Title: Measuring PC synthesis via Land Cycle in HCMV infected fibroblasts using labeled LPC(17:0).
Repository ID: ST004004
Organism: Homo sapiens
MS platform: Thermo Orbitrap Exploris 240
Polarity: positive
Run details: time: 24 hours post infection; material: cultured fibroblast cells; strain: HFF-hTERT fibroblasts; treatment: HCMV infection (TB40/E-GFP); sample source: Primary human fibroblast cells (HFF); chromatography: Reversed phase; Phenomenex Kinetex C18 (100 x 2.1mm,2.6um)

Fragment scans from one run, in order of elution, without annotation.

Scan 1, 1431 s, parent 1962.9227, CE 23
Peak|Product m/z|INTENSITY
1|153.103|900
2|196.782|787
3|201.814|899
4|273.605|979
5|286.865|999
6|456.884|952
7|463.030|880
8|664.220|824
9|692.423|886
10|1157.833|909

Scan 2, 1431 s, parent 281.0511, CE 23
Peak|Product m/z|INTENSITY
1|52.806|307
2|57.220|303
3|64.322|310
4|66.866|285
5|79.525|301
6|104.381|280
7|118.688|347
8|142.554|296
9|157.512|341
10|178.703|283
11|202.089|637
12|281.051|999

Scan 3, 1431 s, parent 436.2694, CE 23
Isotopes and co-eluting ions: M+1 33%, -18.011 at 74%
Peak|Product m/z|INTENSITY
1|123.092|825
2|179.803|999
3|181.980|917
4|427.152|779

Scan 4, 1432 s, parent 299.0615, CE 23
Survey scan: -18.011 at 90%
Peak|Product m/z|INTENSITY
1|53.244|891
2|55.336|851
3|70.207|788
4|71.079|730
5|71.398|867
6|71.581|954
7|103.695|912
8|117.528|991
9|131.638|933
10|190.474|999
11|258.176|910

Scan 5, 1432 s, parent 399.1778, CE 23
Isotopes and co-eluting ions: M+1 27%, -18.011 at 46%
Peak|Product m/z|INTENSITY
1|65.925|20
2|67.028|25
3|84.039|23
4|88.978|28
5|93.118|21
6|99.901|20
7|228.958|26
8|228.971|41
9|331.910|23
10|399.178|999

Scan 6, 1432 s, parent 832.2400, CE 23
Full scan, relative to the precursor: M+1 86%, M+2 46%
Peak|Product m/z|INTENSITY
1|202.089|154
2|221.084|97
3|239.095|139
4|281.051|158
5|299.062|363
6|355.069|999
7|415.038|125
8|429.089|111
9|439.857|81
10|444.166|108

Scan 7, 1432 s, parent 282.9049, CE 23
Peak|Product m/z|INTENSITY
1|127.829|610
2|146.002|654
3|170.124|562
4|202.045|600
5|228.967|999

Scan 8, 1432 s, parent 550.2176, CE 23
Peak|Product m/z|INTENSITY
1|127.167|999
2|197.149|958
3|233.992|954
4|303.005|903

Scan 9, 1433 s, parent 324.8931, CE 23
Peak|Product m/z|INTENSITY
1|110.080|551
2|156.052|528
3|202.089|999
4|228.960|990
5|264.969|583

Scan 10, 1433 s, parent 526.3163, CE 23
Peak|Product m/z|INTENSITY
1|71.933|838
2|88.978|999
3|228.966|934
4|294.366|911
5|346.108|876
6|390.669|906
7|455.972|870

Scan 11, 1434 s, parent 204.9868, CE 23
Peak|Product m/z|INTENSITY
1|84.960|189
2|88.978|241
3|138.079|141
4|159.097|156
5|160.998|133
6|204.987|999

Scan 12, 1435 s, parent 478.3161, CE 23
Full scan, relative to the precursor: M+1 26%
Peak|Product m/z|INTENSITY
1|63.903|875
2|109.949|880
3|120.030|931
4|386.750|860
5|390.665|999
6|398.148|786
7|402.171|802

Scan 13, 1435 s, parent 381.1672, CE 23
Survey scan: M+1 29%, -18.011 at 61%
Peak|Product m/z|INTENSITY
1|54.022|65
2|54.079|66
3|66.087|54
4|67.977|55
5|71.068|50
6|74.896|53
7|75.963|58
8|93.089|59
9|164.149|50
10|201.155|52
11|202.090|104
12|228.968|72
13|381.168|999

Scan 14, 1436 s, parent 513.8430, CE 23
Peak|Product m/z|INTENSITY
1|61.047|156
2|63.969|189
3|74.049|149
4|202.078|999
5|428.496|160

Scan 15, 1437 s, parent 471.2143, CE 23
Peak|Product m/z|INTENSITY
1|97.053|159
2|119.056|154
3|129.935|152
4|202.078|955
5|203.082|236
6|218.759|155
7|290.809|149
8|471.213|999

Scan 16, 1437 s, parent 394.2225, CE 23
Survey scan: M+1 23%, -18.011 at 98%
Peak|Product m/z|INTENSITY
1|62.015|201
2|88.923|188
3|88.978|242
4|140.913|212
5|202.078|999
6|203.082|250
7|228.967|297
8|350.200|207

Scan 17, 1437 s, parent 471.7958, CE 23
Peak|Product m/z|INTENSITY
1|86.123|201
2|88.978|237
3|202.078|999
4|228.963|317
5|342.731|251
6|370.984|229
7|408.009|199

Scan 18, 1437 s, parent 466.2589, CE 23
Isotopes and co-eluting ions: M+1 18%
Peak|Product m/z|INTENSITY
1|61.946|153
2|141.121|144
3|164.061|156
4|202.078|999
5|252.157|152
6|328.927|152
7|370.299|162
8|439.950|171

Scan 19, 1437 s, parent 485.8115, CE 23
Peak|Product m/z|INTENSITY
1|53.937|137
2|57.009|130
3|76.979|142
4|82.869|120
5|101.054|124
6|107.908|133
7|141.125|121
8|143.140|128
9|202.078|999
10|228.969|151
11|311.350|133
12|319.965|150
13|345.051|130

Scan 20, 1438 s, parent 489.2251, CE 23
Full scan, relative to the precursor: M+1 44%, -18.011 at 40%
Peak|Product m/z|INTENSITY
1|159.911|58
2|202.078|366
3|228.968|65
4|248.841|48
5|250.284|50
6|306.135|52
7|418.994|80
8|489.225|999

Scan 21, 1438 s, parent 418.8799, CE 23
Peak|Product m/z|INTENSITY
1|135.075|167
2|202.078|999
3|211.139|171
4|285.335|174
5|329.027|180

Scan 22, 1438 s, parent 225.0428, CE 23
Peak|Product m/z|INTENSITY
1|61.025|174
2|72.888|161
3|78.998|170
4|83.897|181
5|106.125|199
6|141.907|162
7|202.078|999
8|225.044|948

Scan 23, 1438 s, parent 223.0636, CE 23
Peak|Product m/z|INTENSITY
1|122.982|172
2|135.092|151
3|202.077|914
4|223.064|999

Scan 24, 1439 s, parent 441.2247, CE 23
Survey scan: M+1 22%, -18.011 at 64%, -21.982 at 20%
Peak|Product m/z|INTENSITY
1|77.078|41
2|90.124|38
3|172.989|41
4|202.089|79
5|246.081|35
6|350.085|41
7|428.267|35
8|441.224|999

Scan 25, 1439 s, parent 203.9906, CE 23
Peak|Product m/z|INTENSITY
1|75.037|179
2|114.946|153
3|137.042|167
4|203.991|999

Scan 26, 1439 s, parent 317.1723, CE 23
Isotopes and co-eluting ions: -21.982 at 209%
Peak|Product m/z|INTENSITY
1|53.783|756
2|53.915|812
3|57.365|999
4|65.452|757
5|72.205|807
6|84.675|972
7|87.209|815
8|88.978|801
9|90.037|770
10|103.222|829
11|121.777|941
12|140.730|805
13|159.541|818
14|175.523|778

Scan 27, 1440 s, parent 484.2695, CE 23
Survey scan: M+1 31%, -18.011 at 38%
Peak|Product m/z|INTENSITY
1|112.072|373
2|202.066|871
3|228.966|458
4|484.275|999

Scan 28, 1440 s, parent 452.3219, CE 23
Peak|Product m/z|INTENSITY
1|53.002|786
2|107.101|807
3|147.162|919
4|198.248|999
5|340.224|892
6|347.239|910
7|400.403|866

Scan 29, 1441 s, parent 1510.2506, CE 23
Peak|Product m/z|INTENSITY
1|156.779|345
2|158.974|280
3|177.393|270
4|202.089|536
5|225.119|309
6|228.958|722
7|228.973|999
8|386.129|309

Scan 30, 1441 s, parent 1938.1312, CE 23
Peak|Product m/z|INTENSITY
1|215.288|904
2|227.484|895
3|316.161|785
4|356.318|950
5|429.798|890
6|642.097|898
7|1347.897|999

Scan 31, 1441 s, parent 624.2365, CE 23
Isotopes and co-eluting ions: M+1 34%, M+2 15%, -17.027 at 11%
Peak|Product m/z|INTENSITY
1|117.910|153
2|128.943|172
3|228.969|999
4|264.069|191
5|335.939|182

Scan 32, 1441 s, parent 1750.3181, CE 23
Peak|Product m/z|INTENSITY
1|161.293|216
2|209.458|183
3|219.426|204
4|228.966|999
5|556.881|185
6|604.659|182
7|765.334|199
8|821.986|187

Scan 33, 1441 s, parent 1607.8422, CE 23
Peak|Product m/z|INTENSITY
1|161.261|717
2|255.296|719
3|547.864|707
4|898.896|838
5|971.424|999
6|1182.030|840

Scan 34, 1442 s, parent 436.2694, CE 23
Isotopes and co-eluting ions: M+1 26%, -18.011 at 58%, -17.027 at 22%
Peak|Product m/z|INTENSITY
1|88.978|676
2|107.090|542
3|202.090|999
4|228.972|706

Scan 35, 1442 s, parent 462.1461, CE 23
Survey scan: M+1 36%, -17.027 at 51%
Peak|Product m/z|INTENSITY
1|62.491|861
2|69.139|805
3|72.897|950
4|78.423|837
5|80.535|947
6|117.392|903
7|122.502|999
8|159.422|943
9|212.919|875
10|230.628|959
11|298.242|981

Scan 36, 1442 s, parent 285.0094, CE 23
Peak|Product m/z|INTENSITY
1|66.069|837
2|228.970|999

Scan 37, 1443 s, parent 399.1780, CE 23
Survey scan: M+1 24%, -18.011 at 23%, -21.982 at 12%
Peak|Product m/z|INTENSITY
1|55.985|26
2|73.032|24
3|76.077|25
4|181.922|20
5|228.969|26
6|399.178|999

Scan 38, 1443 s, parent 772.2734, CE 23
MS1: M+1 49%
Peak|Product m/z|INTENSITY
1|80.948|598
2|116.006|564
3|202.089|930
4|206.190|499
5|228.966|999
6|234.183|509
7|523.740|545
8|591.756|607
9|667.287|600

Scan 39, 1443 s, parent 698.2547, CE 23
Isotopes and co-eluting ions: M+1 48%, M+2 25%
Peak|Product m/z|INTENSITY
1|219.276|783
2|302.186|701
3|336.037|999
4|485.926|825
5|549.546|720

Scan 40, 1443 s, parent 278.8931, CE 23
Peak|Product m/z|INTENSITY
1|53.999|502
2|72.885|580
3|202.090|999
4|260.172|511

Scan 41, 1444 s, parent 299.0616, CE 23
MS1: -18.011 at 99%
Peak|Product m/z|INTENSITY
1|79.104|473
2|123.042|537
3|162.871|449
4|185.794|468
5|202.089|999
6|225.128|865
7|228.962|623

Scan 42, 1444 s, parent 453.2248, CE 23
Peak|Product m/z|INTENSITY
1|62.969|341
2|120.835|354
3|127.969|347
4|425.759|453
5|453.227|999

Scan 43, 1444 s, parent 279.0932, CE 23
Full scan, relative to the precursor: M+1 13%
Peak|Product m/z|INTENSITY
1|54.967|47
2|73.002|45
3|94.015|42
4|109.940|40
5|279.093|999

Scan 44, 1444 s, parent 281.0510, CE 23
Peak|Product m/z|INTENSITY
1|77.926|290
2|92.102|290
3|138.178|285
4|144.136|260
5|165.928|258
6|267.996|280
7|281.051|999

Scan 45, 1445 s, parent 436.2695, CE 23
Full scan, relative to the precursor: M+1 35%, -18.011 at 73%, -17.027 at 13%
Peak|Product m/z|INTENSITY
1|68.101|763
2|73.398|999
3|106.742|820
4|115.401|823
5|119.832|819
6|228.961|996

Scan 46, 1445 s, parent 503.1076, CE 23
Peak|Product m/z|INTENSITY
1|94.055|445
2|149.045|649
3|177.800|411
4|201.119|407
5|207.212|400
6|281.051|518
7|283.851|362
8|299.061|837
9|335.795|385
10|415.036|999
11|440.651|404

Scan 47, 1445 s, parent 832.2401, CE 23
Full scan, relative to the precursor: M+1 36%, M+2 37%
Peak|Product m/z|INTENSITY
1|221.085|119
2|225.042|79
3|239.096|91
4|281.052|141
5|299.062|338
6|355.070|999
7|359.028|124
8|415.039|162
9|429.088|190
10|503.108|150

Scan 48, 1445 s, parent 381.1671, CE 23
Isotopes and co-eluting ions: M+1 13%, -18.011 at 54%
Peak|Product m/z|INTENSITY
1|57.933|52
2|86.047|56
3|103.077|72
4|136.130|57
5|228.963|66
6|233.904|63
7|265.034|55
8|313.107|62
9|381.167|999

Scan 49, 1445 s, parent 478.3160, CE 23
Peak|Product m/z|INTENSITY
1|88.978|873
2|101.161|857
3|133.190|956
4|141.672|935
5|145.171|999
6|154.451|849
7|204.142|871
8|383.641|916

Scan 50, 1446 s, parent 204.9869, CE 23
Peak|Product m/z|INTENSITY
1|88.978|198
2|176.094|102
3|204.987|999

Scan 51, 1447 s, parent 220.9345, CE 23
Peak|Product m/z|INTENSITY
1|90.121|283
2|90.977|999
3|190.127|315
4|196.868|310
5|202.089|591
6|219.003|260

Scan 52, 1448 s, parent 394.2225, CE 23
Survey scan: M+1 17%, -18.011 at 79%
Peak|Product m/z|INTENSITY
1|100.025|660
2|193.071|535
3|228.966|999
4|248.803|537
5|383.023|607

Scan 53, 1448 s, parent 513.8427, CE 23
Peak|Product m/z|INTENSITY
1|57.082|792
2|82.919|754
3|88.978|799
4|160.887|931
5|228.970|999
6|232.008|701
7|355.269|745

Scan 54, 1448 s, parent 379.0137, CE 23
Peak|Product m/z|INTENSITY
1|104.038|457
2|202.066|999
3|228.963|637
4|353.402|496

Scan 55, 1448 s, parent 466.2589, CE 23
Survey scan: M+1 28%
Peak|Product m/z|INTENSITY
1|58.520|868
2|67.237|850
3|74.215|872
4|89.300|999
5|99.070|801
6|116.821|886
7|170.483|910
8|402.289|833
9|447.152|880

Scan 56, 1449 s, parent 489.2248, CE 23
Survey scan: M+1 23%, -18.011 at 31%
Peak|Product m/z|INTENSITY
1|87.893|59
2|106.913|50
3|166.801|50
4|166.815|50
5|223.284|56
6|241.863|51
7|277.089|53
8|282.766|50
9|414.861|61
10|482.070|55
11|489.225|999

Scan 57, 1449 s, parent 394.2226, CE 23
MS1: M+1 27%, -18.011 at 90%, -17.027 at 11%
Peak|Product m/z|INTENSITY
1|51.516|913
2|56.644|839
3|122.197|827
4|123.535|999
5|133.712|876
6|146.370|851
7|194.140|805
8|206.416|784
9|232.156|867
10|243.575|869
11|343.136|890

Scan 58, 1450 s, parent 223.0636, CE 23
Peak|Product m/z|INTENSITY
1|70.001|244
2|200.780|246
3|223.064|999

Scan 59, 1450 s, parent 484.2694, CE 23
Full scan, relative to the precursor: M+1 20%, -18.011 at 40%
Peak|Product m/z|INTENSITY
1|133.995|903
2|148.182|945
3|197.798|968
4|280.121|899
5|422.150|838
6|457.495|999

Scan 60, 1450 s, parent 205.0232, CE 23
Peak|Product m/z|INTENSITY
1|58.919|115
2|88.006|120
3|145.926|105
4|205.023|999
